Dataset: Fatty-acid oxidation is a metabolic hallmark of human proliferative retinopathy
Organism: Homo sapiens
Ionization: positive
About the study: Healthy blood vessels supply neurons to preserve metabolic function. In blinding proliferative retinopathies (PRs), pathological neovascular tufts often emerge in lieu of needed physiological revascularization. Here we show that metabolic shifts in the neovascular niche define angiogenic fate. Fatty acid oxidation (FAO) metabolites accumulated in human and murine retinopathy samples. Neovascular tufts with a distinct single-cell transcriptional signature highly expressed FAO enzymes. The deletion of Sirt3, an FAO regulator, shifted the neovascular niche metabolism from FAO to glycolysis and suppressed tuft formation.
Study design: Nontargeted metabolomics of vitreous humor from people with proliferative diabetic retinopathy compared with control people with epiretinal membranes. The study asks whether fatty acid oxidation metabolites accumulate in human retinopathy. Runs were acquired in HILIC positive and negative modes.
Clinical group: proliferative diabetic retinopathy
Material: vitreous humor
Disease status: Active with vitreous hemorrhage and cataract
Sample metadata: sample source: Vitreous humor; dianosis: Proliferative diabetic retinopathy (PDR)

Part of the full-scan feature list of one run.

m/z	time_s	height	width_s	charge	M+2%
230.186	527	2.7e5	4	-	-
176.128	527	1.4e5	5	-	-
266.927	527	1.1e5	4	-	-
81.521	527	2.8e5	2	-	-
273.917	527	1.3e5	12	-	-
214.084	527	1.1e5	12	-	-
193.974	528	3.1e5	15	-	-
168.010	528	1.3e5	13	-	-
102.034	528	1.8e6	5	-	-
90.526	528	1.7e6	2	-	-
208.039	528	9.4e5	11	-	-
129.979	528	9.3e5	10	-	-
114.091	528	7.8e5	7	-	-
122.547	528	6.2e5	9	-	-
97.991	528	1.5e5	10	-	-
226.105	529	9.5e5	5	1	-
185.023	529	8.6e5	10	-	-
242.079	529	5.8e5	5	-	-
205.120	529	4.7e5	4	1	-
171.006	529	4.4e5	14	-	-
79.018	529	3.4e5	8	-	-
81.521	529	2.9e5	6	-	-
102.970	529	1.8e5	10	-	-
88.953	529	1.8e5	10	-	-
203.793	529	1.6e5	5	-	-
259.937	529	1.3e5	7	-	-
171.149	530	1.7e6	3	-	-
145.049	530	8.6e5	4	1	-
296.971	530	6.4e5	9	1	-
99.531	530	5.1e5	10	-	-
152.947	530	4.4e5	19	-	-
344.876	530	3.7e5	8	-	-
266.152	530	2.0e5	13	-	-
70.013	530	1.7e5	6	-	-
474.834	530	1.7e5	7	-	-
183.005	530	1.7e5	4	-	-
102.535	530	1.6e5	10	-	-
91.027	530	1.5e5	8	-	-
90.526	530	1.6e6	8	-	-
232.928	530	9.4e5	9	-	-
111.039	530	6.4e5	6	-	-
282.905	530	6.1e5	18	-	-
385.902	530	2.8e5	7	-	-
362.886	530	1.9e5	9	-	-
412.863	530	1.6e5	10	-	-
271.916	530	1.2e5	13	-	-
160.133	531	1.0e6	4	1	-
166.086	531	3.6e5	4	-	-
300.916	531	1.9e5	15	-	-
323.932	531	1.9e5	16	-	-
218.910	531	1.2e5	8	-	-
273.955	531	6.3e5	9	1	-
167.016	532	1.2e5	7	-	-
262.165	532	1.2e6	5	1	-
250.178	532	1.9e5	31	1	-
126.983	532	1.5e5	9	-	-
118.086	533	9.1e5	3	-	-
166.086	533	4.2e5	2	-	-
146.118	533	1.7e6	2	-	-
129.052	533	1.3e5	15	-	-
144.982	534	1.0e6	3	-	-
126.989	534	8.7e5	6	-	-
118.065	534	7.3e5	17	-	-
394.858	534	1.6e5	12	-	-
141.066	534	1.5e6	2	-	-
166.086	534	4.0e5	2	-	-
176.011	535	1.3e6	2	-	-
171.149	536	1.8e6	6	-	-
239.149	536	1.8e5	97	-	-
229.130	536	1.5e5	6	-	-
203.139	536	2.0e5	4	-	-
160.037	537	1.7e6	4	1	-
132.021	537	2.5e5	4	-	-
128.107	537	1.4e5	31	-	-
116.047	537	1.3e5	5	-	-
102.034	537	7.8e5	2	-	-
123.092	537	7.2e5	8	-	-
244.014	537	1.5e5	5	-	-
248.149	538	6.1e5	5	1	-
124.087	538	3.3e5	19	-	-
125.989	538	1.5e5	5	-	-
142.063	538	1.4e5	4	-	-
162.106	538	3.5e5	4	-	-
161.879	538	1.8e5	2	-	-
214.095	538	1.3e5	8	-	-
102.091	538	1.2e5	13	-	-
162.108	539	1.0e6	6	-	-
162.107	539	4.5e5	5	-	-
171.149	539	1.8e6	8	-	-
142.086	539	4.4e5	5	-	-
350.892	539	3.0e5	23	-	-
125.021	539	2.0e5	5	-	-
184.094	540	1.1e6	5	1	-
162.347	540	4.1e5	6	-	-
247.175	540	3.4e5	7	-	-
103.039	540	1.4e5	4	-	-
200.068	541	4.6e5	5	1	13
143.082	541	3.9e5	5	-	-
353.220	541	3.0e5	7	1	-
161.879	541	2.5e5	4	-	-
